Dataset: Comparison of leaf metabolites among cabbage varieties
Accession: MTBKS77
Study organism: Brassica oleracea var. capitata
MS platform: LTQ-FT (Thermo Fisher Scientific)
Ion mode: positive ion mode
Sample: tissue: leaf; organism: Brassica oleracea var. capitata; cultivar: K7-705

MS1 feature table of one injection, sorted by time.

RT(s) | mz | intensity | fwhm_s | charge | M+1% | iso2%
1248 | 376.042 | 3.9e4 | 20 | - | - | -
1248 | 382.029 | 1.9e4 | 11 | - | - | -
1248 | 199.029 | 1.2e4 | 15 | - | - | -
1251 | 224.185 | 1.9e4 | 14 | - | - | -
1251 | 239.212 | 1.0e4 | 116 | - | - | -
1253 | 378.039 | 4.0e4 | 10 | 1 | 22 | -
1253 | 1121.730 | 1.4e4 | 33 | - | - | -
1257 | 382.029 | 1.6e4 | 7 | - | - | -
1257 | 142.097 | 1.0e4 | 41 | - | - | -
1259 | 309.997 | 1.5e4 | 81 | - | - | -
1259 | 1495.717 | 1.4e4 | 94 | - | - | -
1260 | 473.201 | 2.6e4 | 8 | - | - | -
1262 | 839.243 | 2.2e4 | 7 | - | - | -
1265 | 608.384 | 3.9e4 | 7 | - | - | -
1265 | 382.029 | 2.0e4 | 16 | - | - | -
1265 | 202.089 | 1.7e4 | 7 | - | - | -
1267 | 556.166 | 1.2e4 | 11 | - | - | -
1269 | 469.353 | 4.9e4 | 79 | - | - | -
1269 | 369.118 | 3.4e4 | 9 | - | - | -
1269 | 573.192 | 2.8e4 | 8 | - | - | -
1269 | 224.185 | 2.5e4 | 12 | - | - | -
1271 | 610.274 | 1.9e4 | 71 | - | - | -
1271 | 612.289 | 9.6e3 | 31 | - | - | -
1276 | 308.000 | 1.7e4 | 10 | - | - | -
1276 | 224.185 | 1.6e4 | 6 | - | - | -
1279 | 380.037 | 1.5e4 | 101 | - | - | -
1279 | 199.029 | 9.1e3 | 26 | - | - | -
1284 | 540.612 | 5.9e4 | 98 | - | - | -
1284 | 361.001 | 1.7e4 | 9 | - | - | -
1284 | 812.415 | 1.7e4 | 9 | - | - | -
1286 | 541.280 | 2.2e4 | 50 | - | - | -
1286 | 382.029 | 1.7e4 | 14 | - | - | -
1286 | 498.218 | 1.4e4 | 8 | - | - | -
1286 | 810.955 | 8.8e3 | 22 | - | - | -
1288 | 610.260 | 2.2e4 | 790 | - | - | -
1290 | 1495.724 | 1.1e4 | 14 | - | - | -
1290 | 540.927 | 8.0e3 | 31 | - | - | -
1293 | 266.232 | 5.5e4 | 129 | - | - | -
1295 | 467.159 | 4.5e4 | 7 | - | - | -
1295 | 212.118 | 2.6e4 | 5 | - | - | -
1295 | 249.206 | 2.3e4 | 26 | - | - | -
1295 | 1118.764 | 9.2e3 | 72 | - | - | -
1296 | 198.185 | 1.7e4 | 28 | - | - | -
1296 | 446.291 | 1.6e4 | 14 | - | - | -
1296 | 199.029 | 1.4e4 | 82 | - | - | -
1296 | 1101.765 | 9.5e3 | 14 | - | - | -
1296 | 812.422 | 8.4e3 | 17 | - | - | -
1298 | 376.042 | 4.2e4 | 28 | 1 | 19 | -
1300 | 249.206 | 2.1e4 | 10 | - | - | -
1302 | 235.183 | 5.5e4 | 8 | - | - | -
1302 | 382.029 | 1.7e4 | 10 | - | - | -
1302 | 324.206 | 1.3e4 | 21 | - | - | -
1304 | 381.035 | 2.6e4 | 48 | - | - | -
1306 | 517.154 | 4.9e4 | 8 | - | - | -
1306 | 758.250 | 3.8e4 | 10 | - | - | -
1306 | 207.159 | 1.1e4 | 33 | - | - | -
1308 | 1146.753 | 2.1e4 | 140 | - | - | -
1308 | 834.909 | 1.0e4 | 41 | - | - | -
1310 | 249.206 | 1.7e4 | 5 | - | - | -
1312 | 198.185 | 1.5e4 | 26 | - | - | -
1312 | 267.236 | 9.1e3 | 31 | - | - | -
1314 | 469.353 | 4.8e4 | 45 | - | - | -
1314 | 1147.756 | 1.9e4 | 61 | - | - | -
1314 | 1119.646 | 1.1e4 | 26 | - | - | -
1314 | 819.415 | 1.0e4 | 26 | - | - | -
1316 | 609.291 | 4.1e4 | 490 | - | - | -
1316 | 382.029 | 1.9e4 | 19 | - | - | -
1317 | 235.176 | 5.5e4 | 43 | - | - | -
1317 | 378.039 | 4.7e4 | 93 | - | - | -
1317 | 381.035 | 2.5e4 | 16 | - | - | -
1320 | 469.124 | 3.4e4 | 8 | - | - | -
1320 | 541.281 | 2.2e4 | 24 | - | - | -
1320 | 391.284 | 1.0e4 | 59 | - | - | -
1320 | 324.207 | 9.9e3 | 19 | - | - | -
1320 | 142.097 | 8.5e3 | 19 | - | - | -
1322 | 249.206 | 2.0e4 | 28 | - | - | -
1322 | 607.265 | 1.4e4 | 78 | - | - | -
1322 | 278.045 | 8.6e3 | 17 | - | - | -
1324 | 540.946 | 4.7e4 | 60 | - | - | -
1326 | 610.296 | 1.1e4 | 21 | - | - | -
1327 | 493.117 | 8.0e3 | 9 | - | - | -
1329 | 810.453 | 1.1e4 | 157 | - | - | -
1331 | 382.029 | 1.8e4 | 19 | - | - | -
1334 | 470.108 | 2.8e4 | 8 | - | - | -
1336 | 1139.651 | 1.9e4 | 95 | - | - | -
1336 | 818.395 | 9.8e3 | 16 | - | - | -
1336 | 223.564 | 8.5e3 | 68 | - | - | -
1338 | 810.938 | 1.7e4 | 66 | - | - | -
1338 | 1102.622 | 8.5e3 | 16 | - | - | -
1340 | 470.108 | 4.7e4 | 12 | - | - | -
1340 | 811.919 | 3.6e4 | 105 | - | - | -
1340 | 198.185 | 1.3e4 | 28 | - | - | -
1345 | 470.356 | 2.7e4 | 19 | - | - | -
1345 | 249.206 | 1.9e4 | 24 | - | - | -
1345 | 610.306 | 1.0e4 | 27 | - | - | -
1348 | 697.233 | 4.0e4 | 8 | - | - | -
1348 | 811.401 | 2.5e4 | 12 | 2 | 60 | -
1348 | 938.328 | 2.4e4 | 10 | - | - | -
1348 | 726.359 | 1.9e4 | 36 | - | - | -
1348 | 377.032 | 1.4e4 | 298 | - | - | -
